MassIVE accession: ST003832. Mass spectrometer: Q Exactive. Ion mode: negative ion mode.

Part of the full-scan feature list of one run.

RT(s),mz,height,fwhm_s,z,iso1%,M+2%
21,94.981,1.6e6,17,-,-,-
86,885.558,1.8e6,11,1,53,-
86,788.553,9.9e5,11,1,46,15
89,654.306,7.7e5,9,1,28,4
89,766.548,7.2e5,44,1,52,20
92,820.577,1.6e6,48,1,48,15
92,846.596,1.2e6,45,1,51,-
92,792.546,9.8e5,33,1,43,16
93,283.265,1.5e6,18,1,20,2
95,255.234,2.2e6,17,1,17,1
96,374.246,1.9e6,14,1,22,3
104,157.124,8.9e5,17,1,9,-
107,192.049,1.6e6,17,1,11,5
107,333.092,1.5e6,12,1,17,4
128,157.124,7.6e5,26,-,-,-
130,242.177,7.5e5,36,1,13,2
140,421.081,1.2e6,23,-,-,-
143,405.086,8.0e5,23,1,17,4
145,115.077,8.2e5,37,1,7,-
152,483.117,1.3e7,53,1,18,-
152,482.121,3.1e6,54,-,-,-
154,83.014,1.4e6,5,-,-,-
159,144.031,1.1e6,8,-,-,-
160,83.014,4.1e6,8,-,-,-
163,467.086,7.3e5,32,1,17,-
166,83.014,4.6e6,8,1,5,-
168,451.091,4.4e6,40,1,18,3
168,129.020,2.3e6,8,-,-,-
168,144.031,1.6e6,6,-,-,-
169,450.095,1.1e6,40,-,-,-
169,83.014,4.2e6,5,1,5,-
169,84.009,7.6e5,27,-,-,-
174,83.014,4.0e6,11,-,-,-
175,423.096,3.9e6,24,1,15,4
175,422.100,1.0e6,23,-,-,-
175,130.931,9.7e5,5,-,-,-
175,391.070,6.7e5,39,1,14,-
180,130.931,2.1e6,6,-,-,-
180,194.869,7.2e5,23,-,-,-
181,205.036,1.6e6,36,-,-,-
181,259.046,1.4e6,14,1,8,2
181,123.902,7.4e5,42,-,-,-
183,114.936,1.5e6,24,-,-,-
183,132.930,1.0e6,12,-,-,-
184,161.010,1.0e6,6,-,-,-
184,117.020,9.5e5,102,-,-,-
189,89.025,3.3e6,8,1,3,-
189,135.030,2.3e6,8,-,-,-
194,115.004,1.1e6,6,-,-,-
195,379.070,1.0e6,23,-,-,-
200,145.015,8.6e6,48,-,-,-
203,203.020,3.4e6,26,1,7,2
203,407.065,7.9e5,18,1,17,-
218,347.027,1.4e6,54,-,-,-
225,75.009,2.7e6,6,-,-,-
225,111.009,2.0e6,51,-,-,-
225,85.030,1.1e6,53,-,-,-
234,75.009,1.5e7,10,-,-,-
236,103.004,7.9e6,10,-,-,-
236,85.030,1.0e6,12,-,-,-
239,469.102,1.3e7,47,1,17,4
239,89.025,3.2e6,41,-,-,-
239,468.105,2.9e6,47,-,-,-
239,178.051,1.6e6,22,-,-,-
239,134.048,8.7e5,19,1,6,-
243,75.009,2.0e7,15,1,2,1
243,363.075,6.7e6,45,1,13,-
245,103.004,1.1e7,16,1,3,1
245,145.015,4.1e6,13,-,-,-
245,277.021,2.3e6,28,1,10,-
246,75.009,1.8e7,6,-,-,-
246,362.079,1.6e6,46,-,-,-
246,135.030,1.2e6,6,-,-,-
247,89.025,1.0e7,7,-,-,-
247,149.046,2.5e6,9,-,-,-
252,161.010,3.3e6,12,-,-,-
252,71.014,2.9e6,12,-,-,-
252,135.030,1.4e6,6,-,-,-
253,89.025,1.8e7,10,-,-,-
253,111.009,1.7e6,10,-,-,-
255,75.009,1.3e7,7,-,-,-
255,115.004,1.6e6,7,-,-,-
256,218.104,9.0e5,51,-,-,-
256,287.041,7.3e5,34,-,-,-
258,99.009,2.0e6,91,-,-,-
259,411.043,2.4e6,27,1,15,3
259,407.065,1.2e6,36,1,17,-
259,437.076,9.5e5,70,-,-,-
259,117.019,2.2e7,42,-,-,-
259,189.005,1.3e7,27,1,7,2
259,379.017,6.6e6,19,1,13,4
259,161.010,4.3e6,9,1,6,-
259,389.018,2.5e6,27,-,-,-
259,388.022,6.9e5,22,-,-,-
262,71.014,3.9e6,12,-,-,-
265,75.009,6.7e6,13,-,-,-
265,161.010,3.9e6,9,-,-,-
265,83.014,1.4e6,18,-,-,-
267,89.025,1.9e7,13,1,3,-
267,149.046,4.5e6,18,1,6,-
267,115.004,3.1e6,13,1,4,-
267,118.023,9.5e5,40,-,-,-
268,164.072,1.7e6,13,1,10,-
268,101.025,1.3e6,40,1,6,-
268,73.030,1.1e6,46,-,-,-
270,174.099,2.2e6,15,-,-,-
273,451.055,9.8e6,27,1,15,3
273,421.044,5.9e6,32,1,16,4
273,115.004,2.4e6,7,-,-,-
273,420.048,1.5e6,32,-,-,-
273,85.030,1.1e6,31,-,-,-
274,221.031,1.3e7,46,1,8,-
274,443.069,5.5e6,40,1,16,5
274,450.059,2.2e6,28,-,-,-
274,395.048,8.2e5,59,-,-,-
274,381.032,7.4e5,41,-,-,-
274,89.025,1.7e7,16,-,-,-
274,135.030,1.7e6,22,-,-,-
274,83.014,1.3e6,12,-,-,-
276,145.015,3.8e6,24,-,-,-
279,465.051,6.8e5,60,-,-,-
285,377.054,1.5e6,3,1,11,-
285,407.065,1.5e6,3,1,15,-
286,408.084,1.7e6,63,-,-,-
288,89.025,1.0e7,13,-,-,-
294,85.030,1.3e6,19,-,-,-
294,130.088,1.0e6,6,-,-,-
295,409.081,6.5e6,62,1,16,-
297,83.014,1.4e6,9,-,-,-
300,115.004,9.6e5,22,-,-,-
301,147.030,8.1e5,15,-,-,-
303,130.088,4.7e6,9,-,-,-
303,85.030,1.4e6,7,-,-,-
304,111.009,2.2e6,39,-,-,-
304,75.009,1.8e6,7,-,-,-
309,111.009,2.3e6,7,-,-,-
309,135.030,1.3e6,9,-,-,-
309,144.031,8.5e5,87,-,-,-
310,130.088,6.0e6,36,1,6,-
310,83.014,1.4e6,7,-,-,-
313,94.981,2.2e6,315,-,-,-
315,83.014,1.3e6,9,-,-,-
319,85.030,1.7e6,15,-,-,-
321,111.009,3.0e6,9,-,-,-
322,163.025,4.0e6,19,-,-,-
322,130.023,1.1e6,48,1,2,-
324,135.030,1.6e6,12,-,-,-
331,173.010,2.1e6,13,-,-,-
333,89.025,3.4e6,10,-,-,-
333,111.009,3.0e6,12,-,-,-
337,135.030,2.0e6,9,-,-,-
339,137.105,2.4e6,57,-,-,-
342,101.025,9.8e5,30,-,-,-
343,163.025,7.2e6,19,-,-,-
343,102.020,2.3e6,9,-,-,-
343,130.023,1.9e6,21,-,-,-
347,111.009,8.5e6,12,-,-,-
347,390.049,1.4e6,49,1,13,-
347,421.044,1.2e6,3,1,12,-
347,376.070,7.6e5,3,-,-,-
347,349.059,7.2e5,19,1,13,-
349,173.009,2.1e7,9,-,-,-
349,163.025,8.5e6,6,-,-,-
349,145.015,8.0e6,61,-,-,-
349,112.988,6.0e6,10,-,-,-
349,130.023,2.8e6,6,-,-,-
349,83.014,2.0e6,12,-,-,-
349,200.021,6.7e5,39,1,10,-
353,111.009,1.1e7,6,-,-,-
353,85.030,5.9e6,15,-,-,-
353,144.007,7.6e5,149,-,-,-
355,87.009,2.3e6,12,-,-,-
355,348.030,1.7e6,24,1,23,-
355,381.032,9.9e5,27,-,-,-
356,129.020,5.8e7,39,1,6,-
356,391.034,1.2e7,39,-,-,-
356,102.020,5.1e6,7,-,-,-
356,130.088,3.0e6,13,-,-,-
356,189.005,2.0e6,28,-,-,-
356,115.004,1.2e6,65,-,-,-
356,392.048,9.6e5,34,-,-,-
356,408.048,8.1e5,39,-,-,-
356,103.004,7.5e5,18,-,-,-
357,395.048,7.5e5,24,-,-,-
358,191.020,5.9e7,42,1,6,2
358,173.010,3.2e7,22,1,7,-
358,147.030,1.3e7,36,-,-,-
358,99.009,1.3e7,21,1,4,1
358,347.027,1.2e7,25,-,-,-
358,190.036,1.1e7,33,1,8,-
358,383.048,1.1e7,30,-,-,-
358,111.009,1.0e7,9,1,5,-
358,112.988,8.9e6,22,-,-,-
358,85.030,5.7e6,13,-,-,-
358,89.025,4.1e6,25,-,-,-
358,365.037,3.8e6,24,-,-,-
358,364.053,3.1e6,22,-,-,-
358,165.041,2.3e6,13,1,5,-
358,71.014,2.2e6,31,-,-,-
358,175.025,2.0e6,16,1,10,-
